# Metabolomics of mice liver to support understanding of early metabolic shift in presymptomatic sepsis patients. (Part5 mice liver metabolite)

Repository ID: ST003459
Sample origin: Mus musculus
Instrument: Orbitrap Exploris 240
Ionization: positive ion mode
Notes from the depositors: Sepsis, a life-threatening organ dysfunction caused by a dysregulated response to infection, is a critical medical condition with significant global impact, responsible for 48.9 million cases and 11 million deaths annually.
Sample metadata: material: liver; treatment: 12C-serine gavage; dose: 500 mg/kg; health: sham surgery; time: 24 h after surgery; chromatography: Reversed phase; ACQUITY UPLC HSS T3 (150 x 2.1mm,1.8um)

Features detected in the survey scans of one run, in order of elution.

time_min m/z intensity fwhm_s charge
5.99 501.303 5.7e5 3 -
5.99 541.791 5.2e5 2 2
5.99 722.053 5.2e5 3 3
5.99 484.911 4.1e5 3 3
5.99 523.285 3.3e5 3 -
5.99 508.590 3.0e5 3 3
5.99 726.863 2.9e5 3 -
5.99 658.675 2.4e5 3 -
5.99 661.303 2.2e5 3 -
5.99 689.365 2.0e5 3 3
5.99 446.224 2.0e5 3 -
5.99 517.305 1.7e5 3 -
5.99 332.218 1.4e5 5 -
6.00 405.271 1.4e6 3 -
6.00 603.829 1.2e6 3 2
6.00 362.538 1.1e6 3 3
6.00 256.175 8.8e5 3 -
6.00 416.756 8.4e5 3 2
6.00 254.094 7.1e5 3 -
6.00 462.238 6.4e5 3 -
6.00 381.224 6.3e5 3 2
6.00 133.086 6.2e5 3 -
6.00 409.172 6.0e5 3 -
6.00 255.131 4.5e5 3 -
6.00 352.187 4.1e5 3 -
6.00 241.095 2.5e5 3 -
6.00 442.303 2.3e5 3 -
6.00 256.091 2.0e5 3 -
6.00 543.303 1.8e5 3 -
6.00 215.139 1.7e5 5 -
6.00 177.112 1.7e5 3 -
6.00 572.343 1.5e5 3 -
6.01 364.755 7.4e5 3 2
6.01 269.096 3.9e5 3 -
6.01 273.088 3.4e5 3 -
6.01 685.615 3.1e5 2 -
6.01 441.225 3.1e5 4 3
6.01 359.229 2.7e5 3 -
6.01 685.866 2.5e5 3 -
6.02 490.281 1.3e6 3 1
6.02 267.134 1.2e6 3 -
6.02 317.179 8.0e5 3 3
6.02 602.360 7.8e5 3 2
6.02 508.237 7.5e5 3 -
6.02 401.909 5.6e5 3 3
6.02 229.118 4.3e5 3 -
6.02 269.111 4.2e5 3 -
6.02 201.123 3.6e5 3 -
6.02 219.134 3.1e5 3 -
6.02 304.187 2.7e5 2 -
6.02 347.054 1.7e5 3 -
6.03 434.249 1.2e6 3 2
6.03 397.232 1.1e6 3 2
6.03 221.095 1.0e6 3 -
6.03 373.244 7.2e5 3 -
6.03 553.801 4.5e5 3 -
6.03 293.117 4.4e5 3 -
6.03 213.160 4.3e5 4 -
6.03 648.688 4.1e5 3 3
6.03 243.077 3.9e5 2 -
6.03 334.140 3.4e5 3 -
6.03 324.189 3.3e5 3 -
6.03 526.361 2.5e5 3 2
6.03 449.714 2.4e5 2 -
6.03 351.243 2.3e5 4 3
6.03 581.319 2.3e5 3 -
6.03 470.633 1.5e5 3 -
6.04 296.158 1.4e6 3 -
6.04 313.186 3.9e5 5 -
6.04 446.739 3.0e5 3 2
6.04 450.259 1.9e5 3 -
6.04 458.267 1.6e5 3 -
6.04 363.170 1.5e5 3 -
6.06 491.640 1.1e6 3 3
6.06 257.093 7.6e5 3 -
6.06 708.446 7.0e5 3 2
6.06 292.133 6.1e5 3 -
6.06 736.957 4.0e5 3 2
6.06 559.346 3.6e5 3 -
6.06 218.084 3.3e5 3 -
6.06 570.349 3.1e5 3 -
6.06 480.271 3.1e5 3 -
6.06 132.102 2.8e5 5 -
6.06 421.218 2.8e5 3 -
6.06 189.106 1.9e5 3 -
6.07 456.767 8.5e5 3 2
6.07 453.258 8.3e5 3 2
6.07 621.027 7.4e5 3 3
6.07 466.022 4.7e5 3 2
6.07 687.712 4.5e5 3 3
6.07 372.190 4.3e5 3 -
6.07 502.786 4.3e5 3 2
6.07 466.273 3.6e5 3 -
6.07 683.810 3.4e5 3 2
6.07 275.099 3.3e5 3 -
6.07 529.298 3.0e5 3 -
6.07 317.147 1.7e5 3 -
6.08 606.877 1.5e6 3 2
6.08 478.625 7.0e5 2 3
6.08 429.252 6.5e5 3 3
